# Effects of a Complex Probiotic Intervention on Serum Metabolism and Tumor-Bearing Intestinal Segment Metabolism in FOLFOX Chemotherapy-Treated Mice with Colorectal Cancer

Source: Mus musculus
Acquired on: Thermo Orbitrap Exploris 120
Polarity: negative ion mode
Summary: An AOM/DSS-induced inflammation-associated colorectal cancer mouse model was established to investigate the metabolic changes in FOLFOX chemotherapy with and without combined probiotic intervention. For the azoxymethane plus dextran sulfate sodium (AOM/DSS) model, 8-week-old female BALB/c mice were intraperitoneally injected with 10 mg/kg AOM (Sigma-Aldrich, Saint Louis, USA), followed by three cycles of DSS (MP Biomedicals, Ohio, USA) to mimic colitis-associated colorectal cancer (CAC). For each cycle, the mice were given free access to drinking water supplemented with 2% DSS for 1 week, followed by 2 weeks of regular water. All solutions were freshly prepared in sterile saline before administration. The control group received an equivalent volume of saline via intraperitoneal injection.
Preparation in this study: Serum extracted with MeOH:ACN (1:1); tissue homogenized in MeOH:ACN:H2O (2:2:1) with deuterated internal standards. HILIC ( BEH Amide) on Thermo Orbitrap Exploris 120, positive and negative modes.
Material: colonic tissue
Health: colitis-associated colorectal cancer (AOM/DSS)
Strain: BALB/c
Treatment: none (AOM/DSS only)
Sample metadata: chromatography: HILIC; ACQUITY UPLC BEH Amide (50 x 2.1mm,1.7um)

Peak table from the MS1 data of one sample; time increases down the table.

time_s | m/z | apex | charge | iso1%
97 | 845.628 | 9.0e5 | 1 | 85
97 | 223.075 | 4.2e5 | - | -
97 | 131.034 | 4.0e5 | - | -
97 | 325.183 | 3.9e5 | - | -
97 | 188.092 | 3.6e5 | - | -
97 | 268.059 | 3.0e5 | - | -
97 | 180.033 | 1.5e5 | - | -
97 | 951.678 | 1.0e5 | - | -
97 | 913.694 | 1.0e5 | - | -
97 | 225.016 | 9.9e4 | - | -
97 | 270.108 | 9.3e4 | - | -
97 | 948.591 | 9.1e4 | - | -
97 | 96.855 | 8.3e4 | - | -
97 | 867.657 | 4.6e5 | 1 | 55
97 | 176.038 | 2.4e5 | - | -
97 | 908.683 | 2.2e5 | 1 | 46
97 | 870.629 | 2.1e5 | - | -
97 | 857.673 | 1.9e5 | 1 | 55
97 | 843.610 | 1.2e5 | - | -
97 | 113.024 | 1.2e5 | - | -
97 | 225.070 | 1.1e5 | - | -
97 | 450.298 | 1.0e5 | - | -
97 | 217.061 | 9.8e4 | - | -
97 | 270.046 | 9.1e4 | - | -
97 | 316.034 | 7.9e4 | - | -
98 | 284.266 | 7.4e5 | - | -
98 | 764.596 | 6.9e5 | - | -
98 | 843.657 | 5.7e5 | 1 | 56
98 | 196.001 | 3.8e5 | - | -
98 | 739.550 | 3.8e5 | 1 | 32
98 | 87.045 | 3.7e5 | - | -
98 | 469.192 | 2.2e5 | - | -
98 | 354.039 | 9.1e4 | - | -
98 | 199.804 | 8.3e4 | - | -
99 | 333.111 | 6.9e5 | - | -
99 | 396.107 | 5.4e5 | - | -
99 | 172.097 | 4.6e5 | - | -
99 | 744.556 | 4.1e5 | 1 | 47
99 | 227.128 | 3.5e5 | - | -
99 | 844.607 | 3.5e5 | - | -
99 | 841.641 | 3.4e5 | 1 | 53
99 | 701.530 | 2.6e5 | - | -
99 | 273.006 | 2.3e5 | - | -
99 | 179.037 | 1.7e5 | - | -
99 | 219.175 | 1.7e5 | - | -
99 | 406.195 | 1.1e5 | - | -
99 | 123.902 | 1.0e5 | - | -
99 | 248.079 | 1.0e5 | - | -
99 | 699.514 | 8.5e4 | - | -
99 | 88.012 | 8.4e4 | - | -
99 | 818.590 | 5.6e5 | 1 | 56
99 | 143.991 | 4.1e5 | - | -
99 | 283.190 | 3.8e5 | - | -
99 | 159.029 | 3.5e5 | - | -
99 | 219.977 | 2.8e5 | - | -
99 | 218.005 | 2.0e5 | - | -
99 | 163.061 | 1.3e5 | - | -
99 | 275.044 | 1.3e5 | - | -
100 | 223.081 | 1.0e6 | - | -
100 | 815.626 | 6.5e5 | 1 | 55
100 | 817.642 | 5.4e5 | 1 | 41
100 | 208.061 | 3.9e5 | - | -
100 | 820.611 | 3.5e5 | 1 | 56
100 | 199.037 | 3.1e5 | - | -
100 | 321.067 | 2.6e5 | - | -
100 | 294.049 | 1.8e5 | - | -
100 | 258.072 | 1.6e5 | - | -
100 | 287.062 | 1.3e5 | - | -
100 | 174.991 | 1.2e5 | - | -
100 | 159.965 | 1.1e5 | - | -
100 | 323.072 | 9.7e4 | - | -
101 | 177.040 | 4.1e5 | - | -
101 | 154.947 | 2.2e5 | - | -
101 | 371.243 | 1.6e5 | - | -
101 | 296.099 | 1.3e5 | - | -
101 | 413.275 | 1.2e5 | - | -
101 | 119.034 | 1.1e5 | - | -
101 | 138.017 | 1.1e5 | - | -
101 | 206.974 | 1.0e5 | - | -
101 | 546.391 | 5.6e5 | 1 | 36
101 | 285.206 | 4.7e5 | - | -
101 | 386.075 | 3.7e5 | - | -
101 | 227.201 | 2.9e5 | - | -
101 | 236.991 | 2.4e5 | - | -
101 | 809.497 | 1.7e5 | - | -
101 | 158.988 | 1.7e5 | - | -
101 | 877.561 | 1.5e5 | - | -
101 | 429.061 | 1.5e5 | - | -
101 | 197.807 | 1.5e5 | - | -
101 | 380.028 | 1.4e5 | - | -
101 | 351.084 | 1.3e5 | - | -
101 | 124.040 | 1.3e5 | - | -
101 | 420.124 | 1.3e5 | - | -
101 | 243.898 | 1.0e5 | - | -
101 | 242.175 | 8.1e4 | - | -
102 | 790.570 | 5.0e5 | - | -
102 | 791.582 | 4.2e5 | - | -
102 | 327.134 | 3.9e5 | - | -
102 | 253.048 | 3.0e5 | - | -
102 | 275.031 | 2.7e5 | - | -
102 | 151.040 | 2.1e5 | - | -
102 | 211.027 | 2.0e5 | - | -
102 | 142.050 | 2.0e5 | - | -
102 | 103.039 | 1.9e5 | - | -
102 | 272.056 | 1.5e5 | - | -
102 | 852.541 | 1.5e5 | - | -
102 | 184.061 | 1.2e5 | - | -
102 | 87.735 | 1.2e5 | - | -
102 | 417.321 | 8.1e4 | - | -
103 | 453.153 | 4.0e5 | - | -
103 | 775.595 | 3.8e5 | 1 | 52
103 | 159.056 | 3.5e5 | - | -
103 | 901.542 | 2.6e5 | 1 | 57
103 | 405.263 | 1.6e5 | - | -
103 | 532.375 | 1.4e5 | - | -
103 | 520.373 | 1.2e5 | - | -
103 | 157.994 | 1.1e5 | - | -
103 | 294.039 | 1.0e5 | - | -
103 | 268.129 | 1.0e5 | - | -
103 | 231.044 | 1.0e5 | - | -
103 | 166.983 | 8.8e4 | - | -
103 | 87.020 | 8.3e4 | - | -
103 | 361.124 | 9.1e5 | 1 | 16
103 | 115.040 | 7.8e5 | - | -
103 | 849.531 | 4.3e5 | 1 | 46
103 | 687.548 | 3.6e5 | - | -
103 | 846.559 | 3.6e5 | - | -
103 | 865.505 | 3.2e5 | 1 | 48
103 | 822.511 | 2.9e5 | 1 | 42
103 | 862.529 | 2.6e5 | 1 | 56
103 | 835.512 | 2.4e5 | 1 | 38
103 | 819.540 | 2.4e5 | 1 | 43
103 | 838.484 | 1.8e5 | 1 | 50
103 | 861.537 | 1.6e5 | - | -
103 | 903.592 | 1.4e5 | - | -
103 | 97.040 | 1.3e5 | - | -
103 | 757.548 | 1.0e5 | - | -
103 | 596.524 | 9.7e4 | - | -
104 | 800.589 | 1.2e6 | 1 | 52
104 | 256.235 | 1.1e6 | - | -
104 | 843.583 | 1.0e6 | 1 | 45
104 | 762.541 | 7.5e5 | - | -
104 | 84.732 | 6.4e5 | - | -
104 | 805.599 | 5.7e5 | 1 | 38
104 | 859.557 | 5.6e5 | 1 | 48
104 | 803.588 | 4.9e5 | 1 | 57
104 | 366.134 | 4.2e5 | - | -
104 | 84.951 | 3.6e5 | - | -
104 | 735.518 | 3.3e5 | - | -
104 | 178.050 | 3.2e5 | - | -
104 | 845.559 | 3.1e5 | - | -
104 | 172.957 | 2.8e5 | - | -
104 | 616.469 | 2.2e5 | - | -
104 | 112.003 | 2.0e5 | - | -
104 | 214.108 | 1.8e5 | - | -
104 | 81.949 | 1.8e5 | - | -
104 | 84.843 | 1.3e5 | - | -
104 | 848.534 | 1.3e5 | - | -
104 | 85.062 | 1.3e5 | - | -
104 | 84.840 | 1.2e5 | - | -
104 | 841.568 | 1.2e5 | - | -
104 | 122.024 | 1.1e5 | - | -
105 | 747.563 | 8.9e5 | 1 | 52
105 | 566.379 | 7.0e5 | 1 | 36
105 | 154.050 | 2.5e5 | - | -
105 | 813.540 | 2.3e5 | - | -
105 | 374.075 | 2.2e5 | - | -
105 | 146.027 | 2.0e5 | - | -
105 | 113.035 | 9.9e4 | - | -
105 | 125.035 | 9.6e4 | - | -
105 | 80.965 | 8.3e5 | - | -
105 | 629.319 | 5.2e5 | - | -
105 | 110.975 | 4.4e5 | - | -
105 | 142.020 | 3.7e5 | - | -
105 | 736.523 | 2.7e5 | - | -
105 | 569.353 | 2.4e5 | - | -
105 | 516.344 | 2.3e5 | - | -
106 | 578.300 | 7.8e5 | - | -
106 | 733.547 | 5.8e5 | - | -
106 | 138.055 | 5.6e5 | - | -
106 | 604.323 | 4.4e5 | - | -
106 | 99.006 | 3.1e5 | - | -
106 | 893.551 | 3.0e5 | 1 | 69
106 | 646.366 | 2.7e5 | - | -
106 | 566.344 | 2.7e5 | - | -
106 | 606.373 | 2.3e5 | - | -
106 | 641.354 | 2.1e5 | - | -
106 | 119.016 | 1.8e5 | - | -
106 | 441.089 | 1.4e5 | - | -
106 | 182.988 | 1.2e5 | - | -
107 | 905.515 | 1.0e6 | 1 | 55
107 | 582.374 | 8.3e5 | - | -
107 | 478.328 | 7.8e5 | - | -
107 | 562.349 | 5.8e5 | - | -
107 | 235.973 | 3.3e5 | - | -
107 | 895.566 | 3.0e5 | - | -
107 | 897.585 | 2.9e5 | - | -
107 | 164.056 | 2.3e5 | - | -
107 | 371.242 | 1.8e5 | - | -
107 | 528.308 | 1.2e6 | 1 | 26
